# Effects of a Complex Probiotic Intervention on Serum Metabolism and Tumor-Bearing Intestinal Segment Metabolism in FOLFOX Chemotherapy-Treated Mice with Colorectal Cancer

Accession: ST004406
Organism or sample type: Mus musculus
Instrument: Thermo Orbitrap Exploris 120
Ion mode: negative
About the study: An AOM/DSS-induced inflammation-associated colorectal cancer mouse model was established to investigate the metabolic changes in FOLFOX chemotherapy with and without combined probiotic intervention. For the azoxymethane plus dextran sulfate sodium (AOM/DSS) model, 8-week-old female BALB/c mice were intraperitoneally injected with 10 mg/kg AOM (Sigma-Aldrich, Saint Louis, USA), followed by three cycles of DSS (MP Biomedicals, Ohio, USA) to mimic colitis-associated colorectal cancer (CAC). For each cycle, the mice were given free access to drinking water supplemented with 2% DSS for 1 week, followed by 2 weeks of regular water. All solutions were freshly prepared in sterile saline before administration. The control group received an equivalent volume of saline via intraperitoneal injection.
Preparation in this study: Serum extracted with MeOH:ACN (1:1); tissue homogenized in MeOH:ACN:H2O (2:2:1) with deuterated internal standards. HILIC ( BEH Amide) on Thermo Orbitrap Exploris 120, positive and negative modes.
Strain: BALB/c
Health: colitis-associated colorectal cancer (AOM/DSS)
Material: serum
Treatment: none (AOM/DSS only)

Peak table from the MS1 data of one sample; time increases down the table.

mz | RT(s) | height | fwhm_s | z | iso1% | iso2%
778.532 | 45 | 1.9e5 | 9 | - | - | -
183.015 | 45 | 1.9e5 | 4 | - | - | -
211.133 | 46 | 7.4e5 | 5 | - | - | -
751.440 | 46 | 5.7e5 | 15 | 1 | 47 | -
896.597 | 46 | 5.1e5 | 11 | 1 | 55 | -
281.138 | 46 | 4.2e5 | 4 | - | - | -
389.180 | 46 | 3.5e5 | 5 | - | - | -
127.001 | 46 | 3.3e5 | 12 | - | - | -
355.284 | 46 | 2.2e5 | 3 | - | - | -
850.598 | 46 | 1.5e5 | 11 | - | - | -
327.252 | 46 | 1.5e5 | 4 | - | - | -
149.944 | 46 | 1.2e5 | 9 | - | - | -
895.583 | 46 | 1.1e5 | 8 | - | - | -
927.573 | 46 | 1.1e5 | 5 | - | - | -
99.008 | 47 | 9.9e5 | 11 | - | - | -
483.272 | 47 | 3.5e5 | 20 | - | - | -
245.042 | 47 | 2.1e5 | 5 | - | - | -
777.456 | 47 | 1.9e5 | 24 | - | - | -
858.580 | 47 | 1.4e5 | 6 | - | - | -
265.074 | 47 | 1.3e5 | 9 | - | - | -
116.934 | 47 | 1.3e5 | 24 | - | - | -
863.579 | 47 | 1.3e5 | 8 | - | - | -
957.582 | 47 | 1.1e5 | 7 | - | - | -
513.269 | 47 | 7.8e5 | 7 | 1 | 21 | -
335.221 | 47 | 7.5e5 | 7 | - | - | -
870.578 | 47 | 6.1e5 | 9 | 1 | 60 | -
765.524 | 47 | 1.9e5 | 5 | - | - | -
253.055 | 47 | 1.6e5 | 11 | - | - | -
493.263 | 47 | 1.6e5 | 3 | - | - | -
860.534 | 47 | 1.1e5 | 5 | - | - | -
983.600 | 47 | 8.8e4 | 5 | - | - | -
255.046 | 48 | 1.8e6 | 26 | - | - | -
240.035 | 48 | 1.6e6 | 25 | 1 | 9 | -
315.216 | 48 | 8.0e5 | 5 | 1 | 21 | -
218.045 | 48 | 7.1e5 | 15 | 1 | 15 | -
868.563 | 48 | 5.3e5 | 9 | 1 | 72 | -
363.072 | 48 | 3.4e5 | 15 | - | - | -
133.050 | 48 | 1.7e5 | 9 | - | - | -
768.551 | 48 | 1.7e5 | 10 | - | - | -
162.939 | 48 | 1.6e5 | 7 | - | - | -
955.566 | 48 | 1.4e5 | 4 | - | - | -
236.004 | 48 | 1.1e5 | 5 | - | - | -
287.015 | 49 | 1.1e6 | 5 | 1 | 13 | -
184.985 | 49 | 5.2e5 | 11 | - | - | -
281.070 | 49 | 3.2e5 | 10 | - | - | -
892.563 | 49 | 3.0e5 | 9 | - | - | -
137.035 | 49 | 2.5e5 | 5 | - | - | -
278.051 | 49 | 2.2e5 | 11 | - | - | -
445.295 | 49 | 1.3e5 | 3 | - | - | -
93.034 | 49 | 1.2e5 | 5 | - | - | -
239.092 | 49 | 7.0e5 | 4 | - | - | -
417.139 | 49 | 4.0e5 | 4 | - | - | -
195.087 | 49 | 2.9e5 | 5 | - | - | -
235.045 | 49 | 2.4e5 | 11 | - | - | -
583.310 | 49 | 2.3e5 | 4 | - | - | -
465.284 | 49 | 2.1e5 | 3 | - | - | -
405.263 | 49 | 1.9e5 | 3 | - | - | -
900.685 | 49 | 1.9e5 | 11 | - | - | -
894.577 | 49 | 1.8e5 | 9 | - | - | -
165.019 | 49 | 1.6e5 | 15 | - | - | -
970.538 | 49 | 1.5e5 | 5 | - | - | -
253.030 | 49 | 1.3e5 | 21 | - | - | -
175.941 | 49 | 1.1e5 | 7 | - | - | -
169.011 | 50 | 1.8e6 | 17 | 1 | 6 | -
369.227 | 50 | 1.3e6 | 4 | 1 | 19 | -
341.269 | 50 | 1.3e6 | 3 | - | - | -
834.582 | 50 | 2.9e5 | 11 | 1 | 45 | -
359.188 | 50 | 2.5e5 | 3 | - | - | -
375.180 | 50 | 2.3e5 | 19 | - | - | -
443.315 | 50 | 2.2e5 | 5 | - | - | -
386.080 | 50 | 1.6e5 | 4 | - | - | -
87.030 | 50 | 1.6e5 | 9 | - | - | -
982.596 | 50 | 1.4e5 | 6 | - | - | -
518.391 | 50 | 1.3e5 | 4 | - | - | -
257.015 | 50 | 1.2e5 | 9 | - | - | -
507.367 | 50 | 1.0e5 | 3 | - | - | -
234.962 | 50 | 9.9e4 | 4 | - | - | -
327.216 | 50 | 9.0e4 | 4 | - | - | -
787.538 | 50 | 8.9e4 | 8 | - | - | -
307.263 | 50 | 7.5e4 | 3 | - | - | -
339.253 | 51 | 1.8e6 | 3 | - | - | -
353.232 | 51 | 9.0e5 | 6 | - | - | -
331.190 | 51 | 3.4e5 | 3 | - | - | -
135.066 | 51 | 3.0e5 | 5 | - | - | -
143.071 | 51 | 2.7e5 | 3 | - | - | -
250.056 | 51 | 2.3e5 | 11 | - | - | -
595.492 | 51 | 2.1e5 | 5 | 1 | 59 | -
898.615 | 51 | 1.9e5 | 8 | - | - | -
336.225 | 51 | 1.8e5 | 5 | - | - | -
956.577 | 51 | 1.7e5 | 5 | - | - | -
279.082 | 51 | 1.6e5 | 7 | - | - | -
432.223 | 51 | 1.5e5 | 3 | - | - | -
157.050 | 51 | 1.5e5 | 11 | - | - | -
489.357 | 51 | 1.4e5 | 3 | - | - | -
313.201 | 51 | 1.3e5 | 5 | - | - | -
114.935 | 51 | 1.3e5 | 7 | - | - | -
252.072 | 51 | 1.3e5 | 13 | - | - | -
327.180 | 51 | 1.2e5 | 3 | - | - | -
471.346 | 51 | 1.1e5 | 3 | - | - | -
920.600 | 51 | 1.1e5 | 9 | - | - | -
355.248 | 51 | 1.0e5 | 3 | - | - | -
362.076 | 51 | 1.0e5 | 6 | - | - | -
360.933 | 51 | 9.9e4 | 7 | - | - | -
134.865 | 51 | 9.6e4 | 7 | - | - | -
243.159 | 51 | 9.1e4 | 3 | - | - | -
218.988 | 51 | 8.8e4 | 4 | - | - | -
212.980 | 51 | 1.4e6 | 8 | 1 | 8 | 8
200.128 | 51 | 9.4e5 | 17 | - | - | -
174.055 | 51 | 9.2e5 | 3 | - | - | -
325.237 | 51 | 7.1e5 | 2 | - | - | -
244.997 | 51 | 5.7e5 | 17 | - | - | -
272.992 | 51 | 4.2e5 | 11 | - | - | -
899.681 | 51 | 3.3e5 | 10 | - | - | -
300.986 | 51 | 2.9e5 | 8 | - | - | -
875.617 | 51 | 2.8e5 | 11 | 1 | 37 | -
329.232 | 51 | 2.7e5 | 5 | - | - | -
577.373 | 51 | 2.5e5 | 19 | 1 | 36 | -
187.960 | 51 | 2.3e5 | 9 | - | - | -
254.014 | 51 | 1.9e5 | 21 | - | - | -
893.567 | 51 | 1.9e5 | 8 | - | - | -
144.967 | 51 | 1.4e5 | 8 | - | - | -
344.959 | 51 | 1.2e5 | 6 | - | - | -
378.175 | 51 | 1.1e5 | 4 | - | - | -
319.957 | 51 | 1.1e5 | 6 | - | - | -
248.972 | 51 | 1.0e5 | 23 | - | - | -
323.018 | 51 | 9.7e4 | 5 | - | - | -
117.055 | 52 | 8.6e5 | 2 | - | - | -
171.986 | 52 | 6.5e5 | 10 | - | - | -
399.183 | 52 | 5.6e5 | 3 | - | - | -
327.253 | 52 | 3.9e5 | 3 | - | - | -
307.004 | 52 | 2.8e5 | 7 | - | - | -
285.009 | 52 | 1.4e5 | 7 | - | - | -
789.572 | 52 | 1.1e5 | 6 | - | - | -
190.050 | 52 | 1.1e5 | 22 | - | - | -
417.001 | 52 | 9.6e4 | 3 | - | - | -
261.024 | 52 | 9.1e4 | 3 | - | - | -
902.544 | 53 | 2.5e5 | 27 | - | - | -
116.071 | 53 | 1.1e5 | 20 | - | - | -
858.519 | 53 | 9.9e4 | 19 | - | - | -
112.988 | 53 | 9.2e4 | 3 | - | - | -
264.071 | 53 | 8.3e4 | 7 | - | - | -
173.118 | 53 | 4.8e5 | 7 | - | - | -
618.275 | 53 | 3.2e5 | 20 | - | - | -
417.025 | 53 | 2.7e5 | 7 | - | - | -
287.185 | 53 | 2.4e5 | 6 | - | - | -
433.001 | 53 | 2.2e5 | 6 | - | - | -
345.093 | 53 | 1.9e5 | 3 | - | - | -
331.248 | 53 | 1.4e5 | 5 | - | - | -
377.195 | 53 | 1.1e5 | 8 | - | - | -
320.072 | 53 | 1.1e5 | 3 | - | - | -
87.012 | 54 | 8.1e5 | 9 | - | - | -
377.268 | 54 | 5.5e5 | 7 | 1 | 31 | -
294.929 | 54 | 2.3e5 | 11 | - | - | -
257.077 | 54 | 2.2e5 | 5 | - | - | -
172.040 | 54 | 1.6e5 | 15 | - | - | -
517.256 | 54 | 1.4e5 | 3 | - | - | -
899.531 | 54 | 1.3e5 | 19 | - | - | -
324.065 | 54 | 1.2e5 | 9 | - | - | -
254.220 | 54 | 1.1e5 | 16 | - | - | -
118.992 | 54 | 9.9e4 | 17 | - | - | -
395.170 | 54 | 9.4e4 | 13 | - | - | -
149.041 | 54 | 7.1e4 | 5 | - | - | -
569.331 | 55 | 1.3e6 | 4 | 1 | 29 | -
982.621 | 55 | 1.0e6 | 6 | 1 | 56 | -
479.299 | 55 | 5.5e5 | 4 | 1 | 46 | -
1006.619 | 55 | 3.1e5 | 7 | 1 | 58 | -
206.012 | 55 | 2.8e5 | 29 | - | - | -
484.273 | 55 | 2.2e5 | 16 | - | - | -
501.282 | 55 | 2.2e5 | 3 | - | - | -
611.305 | 55 | 2.0e5 | 3 | - | - | -
114.936 | 55 | 1.9e5 | 7 | - | - | -
377.052 | 55 | 1.9e5 | 9 | - | - | -
487.271 | 55 | 1.8e5 | 3 | - | - | -
392.006 | 55 | 1.5e5 | 6 | - | - | -
344.984 | 55 | 1.3e5 | 7 | - | - | -
1174.610 | 55 | 1.3e5 | 3 | - | - | -
233.154 | 55 | 1.3e5 | 22 | - | - | -
473.287 | 55 | 1.3e5 | 3 | - | - | -
229.019 | 55 | 1.2e5 | 11 | - | - | -
407.979 | 55 | 1.2e5 | 6 | - | - | -
297.152 | 55 | 1.1e5 | 23 | - | - | -
374.980 | 55 | 1.1e5 | 4 | - | - | -
329.010 | 55 | 9.8e4 | 6 | - | - | -
954.590 | 55 | 1.6e6 | 6 | 1 | 51 | -
323.002 | 55 | 8.6e5 | 7 | - | - | -
502.028 | 55 | 8.5e5 | 6 | 1 | 16 | -
285.963 | 55 | 5.0e5 | 6 | - | - | -
527.048 | 55 | 4.5e5 | 5 | - | - | -
456.990 | 55 | 1.9e5 | 5 | - | - | -
296.927 | 55 | 1.8e5 | 10 | - | - | -
87.015 | 55 | 1.7e5 | 15 | - | - | -
974.016 | 55 | 1.6e5 | 4 | - | - | -
930.591 | 55 | 1.6e5 | 9 | 1 | 57 | -
411.009 | 55 | 1.1e5 | 5 | - | - | -
390.088 | 55 | 1.1e5 | 5 | - | - | -
422.981 | 55 | 1.0e5 | 5 | - | - | -
427.013 | 55 | 9.2e4 | 5 | - | - | -
154.025 | 56 | 1.7e6 | 7 | 1 | 6 | -
637.071 | 56 | 1.7e6 | 4 | 1 | 25 | -
518.002 | 56 | 1.4e6 | 6 | 1 | 17 | 11
